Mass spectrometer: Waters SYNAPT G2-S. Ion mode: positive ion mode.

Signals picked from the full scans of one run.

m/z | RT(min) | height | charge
600.488 | 10.45 | 3.5e2 | -
125.959 | 10.45 | 2.4e2 | -
133.080 | 10.45 | 1.6e2 | -
285.239 | 10.45 | 1.6e2 | -
283.174 | 10.45 | 1.3e2 | -
271.262 | 10.50 | 4.6e2 | -
277.177 | 10.50 | 3.6e2 | -
221.149 | 10.50 | 3.1e2 | -
309.185 | 10.50 | 2.3e2 | -
341.174 | 10.50 | 1.9e2 | -
232.887 | 10.52 | 3.4e2 | -
248.861 | 10.52 | 2.7e2 | -
161.126 | 10.52 | 2.6e2 | -
217.156 | 10.52 | 1.8e2 | -
175.143 | 10.55 | 3.8e2 | -
109.963 | 10.55 | 2.8e2 | -
125.076 | 10.55 | 2.6e2 | -
91.047 | 10.55 | 2.6e2 | -
114.959 | 10.55 | 2.4e2 | -
97.955 | 10.55 | 1.3e2 | -
537.219 | 10.58 | 3.7e2 | -
305.174 | 10.58 | 3.6e2 | -
205.155 | 10.58 | 3.4e2 | -
293.171 | 10.58 | 3.1e2 | -
225.109 | 10.58 | 2.6e2 | -
199.173 | 10.58 | 2.2e2 | -
289.178 | 10.58 | 2.2e2 | -
179.060 | 10.58 | 2.1e2 | -
99.954 | 10.58 | 1.9e2 | -
281.170 | 10.58 | 1.6e2 | -
311.184 | 10.61 | 4.3e2 | -
181.103 | 10.61 | 3.7e2 | -
245.875 | 10.61 | 3.2e2 | -
111.085 | 10.61 | 2.5e2 | -
219.053 | 10.61 | 2.1e2 | -
125.065 | 10.61 | 1.8e2 | -
293.108 | 10.61 | 1.7e2 | -
345.207 | 10.63 | 4.0e2 | -
177.157 | 10.63 | 2.6e2 | -
244.881 | 10.63 | 2.2e2 | -
311.200 | 10.63 | 2.1e2 | -
308.204 | 10.63 | 1.7e2 | -
507.214 | 10.65 | 5.1e2 | -
398.169 | 10.65 | 3.7e2 | -
126.965 | 10.65 | 3.5e2 | -
508.220 | 10.65 | 3.0e2 | -
327.197 | 10.65 | 2.5e2 | -
263.165 | 10.65 | 2.4e2 | -
91.497 | 10.65 | 2.2e2 | -
285.298 | 10.69 | 2.2e2 | -
243.155 | 10.69 | 1.8e2 | -
171.095 | 10.69 | 1.7e2 | -
295.192 | 10.72 | 4.1e2 | -
197.124 | 10.72 | 3.6e2 | -
242.281 | 10.72 | 3.4e2 | -
142.982 | 10.72 | 2.8e2 | -
323.186 | 10.72 | 2.6e2 | -
151.106 | 10.72 | 1.8e2 | -
163.092 | 10.72 | 1.3e2 | -
199.177 | 10.74 | 3.5e2 | -
104.002 | 10.74 | 3.2e2 | -
237.182 | 10.74 | 2.8e2 | -
138.973 | 10.74 | 1.9e2 | -
415.140 | 10.74 | 1.9e2 | -
145.948 | 10.76 | 4.7e2 | -
127.973 | 10.76 | 4.4e2 | -
153.120 | 10.76 | 3.2e2 | -
267.193 | 10.76 | 3.1e2 | -
175.106 | 10.76 | 3.1e2 | -
92.960 | 10.76 | 2.9e2 | -
131.923 | 10.76 | 2.9e2 | -
344.319 | 10.78 | 5.1e2 | -
95.079 | 10.78 | 4.9e2 | -
251.161 | 10.78 | 3.9e2 | -
81.063 | 10.78 | 2.8e2 | -
182.131 | 10.78 | 2.6e2 | -
769.332 | 10.78 | 2.4e2 | -
235.132 | 10.78 | 2.2e2 | -
326.219 | 10.78 | 1.6e2 | -
107.078 | 10.81 | 4.1e2 | -
170.091 | 10.81 | 3.7e2 | -
245.149 | 10.81 | 2.6e2 | -
167.138 | 10.81 | 2.2e2 | -
441.301 | 10.81 | 2.0e2 | -
207.170 | 10.83 | 4.0e2 | -
279.191 | 10.83 | 3.9e2 | -
839.320 | 10.83 | 3.2e2 | -
167.982 | 10.83 | 3.1e2 | -
327.199 | 10.83 | 2.7e2 | -
267.197 | 10.83 | 2.0e2 | -
231.135 | 10.83 | 2.0e2 | -
246.858 | 10.83 | 1.9e2 | -
240.228 | 10.83 | 1.7e2 | -
279.231 | 10.86 | 2.5e2 | -
263.161 | 10.86 | 2.2e2 | -
94.959 | 10.86 | 1.5e2 | -
143.975 | 10.91 | 4.8e2 | -
291.193 | 10.91 | 3.0e2 | -
125.100 | 10.91 | 2.8e2 | -
317.209 | 10.91 | 2.4e2 | -
232.887 | 10.91 | 1.9e2 | -
309.149 | 10.95 | 5.2e2 | -
135.074 | 10.95 | 2.6e2 | -
275.161 | 10.95 | 2.5e2 | -
79.990 | 10.95 | 1.9e2 | -
255.156 | 10.95 | 1.7e2 | -
325.234 | 10.98 | 3.4e2 | -
112.960 | 10.98 | 3.2e2 | -
257.152 | 10.98 | 2.7e2 | -
144.075 | 10.98 | 2.4e2 | -
259.166 | 10.98 | 2.3e2 | -
172.128 | 10.98 | 2.1e2 | -
216.124 | 10.98 | 1.7e2 | -
195.097 | 11.00 | 4.7e2 | -
133.094 | 11.00 | 4.4e2 | -
125.957 | 11.00 | 3.7e2 | -
381.137 | 11.00 | 3.5e2 | -
221.149 | 11.00 | 3.4e2 | -
429.249 | 11.00 | 3.2e2 | -
187.144 | 11.00 | 2.8e2 | -
245.876 | 11.00 | 2.8e2 | -
192.139 | 11.00 | 2.4e2 | -
157.078 | 11.04 | 4.8e2 | -
453.220 | 11.04 | 4.1e2 | -
248.860 | 11.04 | 3.8e2 | -
237.144 | 11.04 | 3.6e2 | -
358.174 | 11.04 | 3.4e2 | -
251.199 | 11.04 | 3.4e2 | -
413.222 | 11.04 | 3.0e2 | -
237.181 | 11.04 | 2.9e2 | -
91.022 | 11.04 | 1.7e2 | -
323.162 | 11.07 | 4.6e2 | -
250.858 | 11.07 | 3.3e2 | -
193.117 | 11.07 | 3.0e2 | -
251.091 | 11.07 | 2.8e2 | -
321.243 | 11.07 | 1.9e2 | -
95.966 | 11.07 | 1.8e2 | -
339.162 | 11.13 | 4.4e2 | -
96.965 | 11.13 | 3.3e2 | -
185.149 | 11.13 | 3.0e2 | -
189.121 | 11.13 | 2.7e2 | -
111.961 | 11.13 | 2.4e2 | -
247.166 | 11.13 | 2.1e2 | -
149.076 | 11.13 | 1.9e2 | -
271.167 | 11.16 | 3.7e2 | -
225.109 | 11.16 | 3.5e2 | -
113.053 | 11.16 | 3.0e2 | -
246.861 | 11.16 | 2.5e2 | -
138.974 | 11.16 | 2.4e2 | -
335.220 | 11.16 | 2.2e2 | -
359.243 | 11.19 | 5.0e2 | -
223.108 | 11.19 | 4.8e2 | -
489.222 | 11.19 | 3.1e2 | -
398.166 | 11.19 | 3.0e2 | -
193.099 | 11.19 | 2.5e2 | -
126.965 | 11.19 | 2.2e2 | -
729.337 | 11.19 | 2.2e2 | -
140.985 | 11.22 | 5.2e2 | -
279.191 | 11.22 | 2.5e2 | -
275.161 | 11.25 | 3.5e2 | -
163.143 | 11.25 | 3.1e2 | -
265.251 | 11.25 | 3.1e2 | -
125.980 | 11.25 | 3.0e2 | -
124.951 | 11.29 | 3.0e2 | -
177.158 | 11.29 | 2.4e2 | -
91.497 | 11.29 | 2.1e2 | -
137.001 | 11.34 | 3.2e2 | -
171.096 | 11.34 | 3.1e2 | -
327.202 | 11.34 | 2.7e2 | -
83.078 | 11.34 | 2.6e2 | -
281.172 | 11.37 | 4.4e2 | -
250.177 | 11.37 | 3.7e2 | -
395.173 | 11.37 | 3.0e2 | -
125.075 | 11.37 | 3.0e2 | -
309.202 | 11.37 | 2.5e2 | -
114.085 | 11.37 | 2.4e2 | -
395.243 | 11.37 | 2.4e2 | -
175.141 | 11.37 | 2.3e2 | -
367.263 | 11.37 | 2.1e2 | -
291.194 | 11.40 | 3.9e2 | -
109.963 | 11.40 | 3.9e2 | -
586.434 | 11.40 | 3.8e2 | -
295.227 | 11.40 | 3.7e2 | -
115.973 | 11.40 | 2.4e2 | -
225.908 | 11.40 | 1.5e2 | -
398.172 | 11.42 | 5.2e2 | -
321.205 | 11.42 | 4.1e2 | -
427.286 | 11.42 | 4.0e2 | -
451.175 | 11.42 | 3.2e2 | -
140.980 | 11.42 | 2.6e2 | -
245.878 | 11.45 | 4.5e2 | -
295.187 | 11.45 | 3.9e2 | -
356.301 | 11.45 | 3.6e2 | -
818.403 | 11.45 | 2.8e2 | -
145.095 | 11.45 | 2.2e2 | -
203.175 | 11.45 | 2.1e2 | -
219.134 | 11.45 | 1.6e2 | -
444.390 | 11.48 | 2.3e2 | -
137.091 | 11.48 | 2.1e2 | -
89.053 | 11.48 | 1.9e2 | -
